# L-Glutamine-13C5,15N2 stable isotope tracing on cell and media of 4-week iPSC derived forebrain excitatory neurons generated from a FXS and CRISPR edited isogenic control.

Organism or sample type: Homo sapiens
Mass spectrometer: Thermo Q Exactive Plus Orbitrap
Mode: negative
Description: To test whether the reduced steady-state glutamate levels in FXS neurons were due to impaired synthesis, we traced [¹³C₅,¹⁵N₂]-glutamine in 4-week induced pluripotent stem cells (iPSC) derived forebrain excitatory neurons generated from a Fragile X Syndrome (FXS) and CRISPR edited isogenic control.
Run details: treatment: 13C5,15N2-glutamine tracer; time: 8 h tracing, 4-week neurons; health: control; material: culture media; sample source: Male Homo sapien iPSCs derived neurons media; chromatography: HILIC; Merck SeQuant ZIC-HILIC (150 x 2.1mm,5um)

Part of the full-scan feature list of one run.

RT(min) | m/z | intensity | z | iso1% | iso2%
12.83 | 186.078 | 2.1e6 | 1 | 10 | 13
12.83 | 125.035 | 2.1e6 | - | - | -
12.83 | 146.035 | 2.1e6 | - | - | -
12.83 | 202.073 | 2.0e6 | - | - | -
12.83 | 172.062 | 2.0e6 | - | - | -
12.83 | 99.019 | 1.8e6 | - | - | -
12.83 | 177.077 | 1.8e6 | - | - | -
12.83 | 173.046 | 1.8e6 | - | - | -
12.83 | 137.035 | 1.8e6 | - | - | -
12.83 | 161.046 | 1.8e6 | - | - | -
12.83 | 164.046 | 1.8e6 | - | - | -
12.83 | 111.019 | 1.8e6 | - | - | -
12.83 | 144.056 | 1.7e6 | - | - | -
12.83 | 94.003 | 1.6e6 | - | - | -
12.83 | 116.024 | 1.6e6 | - | - | -
12.83 | 123.019 | 1.5e6 | - | - | -
12.83 | 97.039 | 1.5e6 | - | - | -
12.83 | 117.020 | 1.5e6 | - | - | -
12.83 | 152.046 | 1.5e6 | - | - | -
12.83 | 150.030 | 1.4e6 | - | - | -
12.83 | 146.071 | 1.4e6 | - | - | -
12.83 | 166.061 | 1.4e6 | - | - | -
12.83 | 216.089 | 1.4e6 | - | - | -
12.83 | 201.078 | 1.4e6 | - | - | -
12.83 | 138.030 | 1.4e6 | - | - | -
12.83 | 198.078 | 1.4e6 | - | - | -
12.83 | 86.023 | 1.3e6 | - | - | -
12.83 | 138.066 | 1.3e6 | - | - | -
12.83 | 178.061 | 1.3e6 | - | - | -
12.83 | 120.019 | 1.3e6 | - | - | -
12.83 | 135.055 | 1.2e6 | - | - | -
12.83 | 191.057 | 1.2e6 | - | - | -
12.83 | 214.073 | 1.2e6 | 1 | 14 | -
12.83 | 190.073 | 1.2e6 | - | - | -
12.83 | 173.082 | 1.2e6 | - | - | -
12.83 | 184.062 | 1.2e6 | - | - | -
12.83 | 111.055 | 1.2e6 | - | - | -
12.83 | 147.030 | 1.1e6 | - | - | -
12.83 | 139.050 | 1.1e6 | - | - | -
12.83 | 228.089 | 1.1e6 | 1 | 13 | -
12.83 | 158.046 | 1.1e6 | - | - | -
12.83 | 210.078 | 1.1e6 | - | - | -
12.83 | 174.066 | 1.0e6 | - | - | -
12.83 | 159.030 | 1.0e6 | - | - | -
12.83 | 96.008 | 1.0e6 | - | - | -
12.83 | 108.055 | 1.0e6 | - | - | -
12.83 | 188.057 | 1.0e6 | - | - | -
12.83 | 113.034 | 9.8e5 | - | - | -
12.83 | 205.073 | 9.6e5 | - | - | -
12.83 | 118.004 | 9.5e5 | - | - | -
12.83 | 151.050 | 9.2e5 | - | - | -
12.83 | 176.046 | 9.1e5 | - | - | -
12.83 | 193.072 | 9.1e5 | - | - | -
12.83 | 114.018 | 9.0e5 | - | - | -
12.83 | 200.057 | 9.0e5 | - | - | -
12.83 | 213.089 | 8.8e5 | - | - | -
12.83 | 179.057 | 8.7e5 | - | - | -
12.83 | 161.082 | 8.6e5 | - | - | -
12.83 | 135.030 | 8.6e5 | - | - | -
12.83 | 158.035 | 8.5e5 | - | - | -
12.83 | 96.055 | 8.5e5 | - | - | -
12.83 | 241.084 | 8.5e5 | - | - | -
12.83 | 199.062 | 8.3e5 | - | - | -
12.83 | 183.067 | 8.3e5 | - | - | -
12.83 | 134.071 | 8.2e5 | - | - | -
12.83 | 165.077 | 8.2e5 | - | - | -
12.83 | 203.057 | 8.2e5 | - | - | -
12.83 | 225.089 | 8.2e5 | 1 | 9 | 29
12.83 | 89.013 | 8.1e5 | - | - | -
12.83 | 76.003 | 8.1e5 | - | - | -
12.83 | 185.083 | 7.9e5 | - | - | -
12.83 | 135.019 | 7.9e5 | - | - | -
12.83 | 203.093 | 7.8e5 | - | - | -
12.90 | 94.979 | 4.4e6 | - | - | -
12.97 | 106.040 | 9.0e6 | - | - | -
12.99 | 94.979 | 4.3e6 | - | - | -
13.04 | 173.104 | 2.9e6 | 1 | 7 | -
13.04 | 172.957 | 1.7e6 | - | - | -
13.11 | 94.979 | 4.7e6 | - | - | -
13.79 | 94.979 | 4.4e6 | - | - | -
13.99 | 106.040 | 4.3e6 | - | - | -
14.01 | 94.979 | 4.5e6 | - | - | -
14.01 | 114.055 | 1.4e6 | - | - | -
14.21 | 106.040 | 9.3e6 | - | - | -
14.25 | 93.008 | 2.5e6 | - | - | -
14.25 | 108.019 | 2.3e6 | - | - | -
14.25 | 161.046 | 1.5e6 | - | - | -
14.25 | 140.045 | 7.9e5 | - | - | -
14.28 | 131.035 | 5.4e6 | 1 | 7 | 28
14.28 | 136.051 | 4.2e6 | - | - | -
14.28 | 90.008 | 2.8e6 | 1 | 6 | -
14.28 | 95.024 | 2.1e6 | - | - | -
14.28 | 119.024 | 1.8e6 | - | - | -
14.28 | 116.024 | 1.6e6 | - | - | -
14.28 | 146.035 | 1.6e6 | - | - | -
14.28 | 164.046 | 1.3e6 | - | - | -
14.28 | 146.071 | 1.3e6 | - | - | -
14.28 | 201.078 | 1.1e6 | - | - | -
14.28 | 214.073 | 1.1e6 | - | - | -
14.28 | 117.020 | 1.0e6 | - | - | -
14.28 | 147.030 | 9.5e5 | - | - | -
14.28 | 158.046 | 9.4e5 | - | - | -
14.28 | 191.057 | 9.4e5 | - | - | -
14.28 | 174.066 | 9.0e5 | - | - | -
14.28 | 228.089 | 8.4e5 | 1 | 12 | -
14.28 | 76.987 | 8.3e5 | - | - | -
14.28 | 135.030 | 8.2e5 | - | - | -
14.28 | 89.013 | 8.1e5 | - | - | -
14.28 | 185.083 | 8.0e5 | - | - | -
14.30 | 96.968 | 8.0e5 | - | - | -
14.42 | 94.003 | 1.1e6 | - | - | -
14.42 | 76.987 | 8.2e5 | - | - | -
14.66 | 105.045 | 3.0e6 | - | - | -
15.12 | 115.075 | 8.4e5 | - | - | -
15.19 | 106.040 | 4.6e7 | 1 | 6 | 2
15.19 | 107.035 | 2.3e7 | 1 | 5 | -
15.19 | 109.039 | 1.6e7 | 1 | 5 | -
15.19 | 145.051 | 1.1e7 | 1 | 8 | -
15.19 | 132.056 | 1.0e7 | 1 | 9 | 3
15.19 | 131.035 | 9.0e6 | 1 | 7 | 25
15.19 | 122.035 | 8.8e6 | - | - | -
15.19 | 91.029 | 8.4e6 | 1 | 6 | 4
15.19 | 148.051 | 7.9e6 | 1 | 8 | 2
15.19 | 134.035 | 6.3e6 | 1 | 8 | -
15.19 | 136.051 | 6.3e6 | 1 | 6 | -
15.19 | 92.024 | 5.5e6 | 1 | 6 | -
15.19 | 118.040 | 5.0e6 | 1 | 7 | -
15.19 | 163.062 | 5.0e6 | 1 | 10 | -
15.19 | 121.051 | 4.9e6 | 1 | 7 | -
15.19 | 157.051 | 4.7e6 | - | - | -
15.19 | 120.056 | 4.6e6 | - | - | -
15.19 | 130.040 | 4.6e6 | - | - | -
15.19 | 105.045 | 4.5e6 | 1 | 10 | 62
15.19 | 171.067 | 4.3e6 | 1 | 9 | -
15.19 | 159.067 | 4.3e6 | - | - | -
15.19 | 107.024 | 4.3e6 | - | - | -
15.19 | 93.008 | 4.2e6 | - | - | -
15.19 | 150.066 | 4.0e6 | - | - | -
15.19 | 124.050 | 3.9e6 | 1 | 6 | -
15.19 | 121.040 | 3.8e6 | - | - | -
15.19 | 108.019 | 3.7e6 | - | - | -
15.19 | 95.024 | 3.4e6 | - | - | -
15.19 | 147.067 | 3.4e6 | - | - | -
15.19 | 110.035 | 3.3e6 | - | - | -
15.19 | 162.066 | 3.2e6 | - | - | -
15.19 | 149.046 | 3.2e6 | 1 | 6 | -
15.19 | 123.055 | 3.0e6 | - | - | -
15.19 | 119.024 | 3.0e6 | - | - | -
15.19 | 189.077 | 2.9e6 | - | - | -
15.19 | 161.046 | 2.8e6 | - | - | -
15.19 | 202.073 | 2.8e6 | - | - | -
15.19 | 160.051 | 2.8e6 | - | - | -
15.19 | 187.062 | 2.7e6 | - | - | -
15.19 | 82.040 | 2.6e6 | - | - | -
15.19 | 146.035 | 2.5e6 | 1 | 8 | -
15.19 | 173.046 | 2.5e6 | - | - | -
15.19 | 125.034 | 2.5e6 | - | - | -
15.19 | 172.062 | 2.5e6 | - | - | -
15.19 | 137.035 | 2.4e6 | - | - | -
15.19 | 177.077 | 2.4e6 | - | - | -
15.19 | 116.024 | 2.3e6 | - | - | -
15.19 | 94.003 | 2.1e6 | - | - | -
15.19 | 152.046 | 2.1e6 | - | - | -
15.19 | 164.046 | 2.1e6 | - | - | -
15.19 | 144.056 | 2.1e6 | - | - | -
15.19 | 150.030 | 2.0e6 | - | - | -
15.19 | 117.020 | 1.9e6 | - | - | -
15.19 | 198.078 | 1.8e6 | 1 | 12 | -
15.19 | 216.089 | 1.7e6 | 1 | 9 | -
15.19 | 138.066 | 1.7e6 | - | - | -
15.19 | 120.019 | 1.7e6 | - | - | -
15.19 | 166.061 | 1.7e6 | - | - | -
15.19 | 135.055 | 1.6e6 | - | - | -
15.19 | 191.057 | 1.6e6 | - | - | -
15.19 | 201.078 | 1.6e6 | - | - | -
15.19 | 146.071 | 1.6e6 | - | - | -
15.19 | 173.082 | 1.6e6 | - | - | -
15.19 | 174.066 | 1.5e6 | - | - | -
15.19 | 147.030 | 1.5e6 | - | - | -
15.19 | 135.030 | 1.4e6 | - | - | -
15.19 | 184.062 | 1.4e6 | - | - | -
15.19 | 108.055 | 1.3e6 | - | - | -
15.19 | 205.073 | 1.3e6 | - | - | -
15.19 | 159.030 | 1.2e6 | - | - | -
15.19 | 210.078 | 1.2e6 | - | - | -
15.19 | 193.072 | 1.2e6 | - | - | -
15.19 | 179.057 | 1.2e6 | - | - | -
15.19 | 200.057 | 1.1e6 | - | - | -
15.19 | 158.035 | 1.1e6 | - | - | -
15.19 | 161.082 | 1.1e6 | - | - | -
15.19 | 200.094 | 1.1e6 | - | - | -
15.19 | 96.055 | 1.0e6 | - | - | -
15.19 | 135.019 | 1.0e6 | - | - | -
15.19 | 143.035 | 9.9e5 | - | - | -
15.19 | 162.030 | 9.3e5 | - | - | -
15.19 | 155.035 | 9.3e5 | - | - | -
15.19 | 76.003 | 9.2e5 | - | - | -
15.19 | 164.082 | 9.1e5 | - | - | -
15.19 | 165.077 | 8.9e5 | - | - | -
15.19 | 185.046 | 8.8e5 | - | - | -
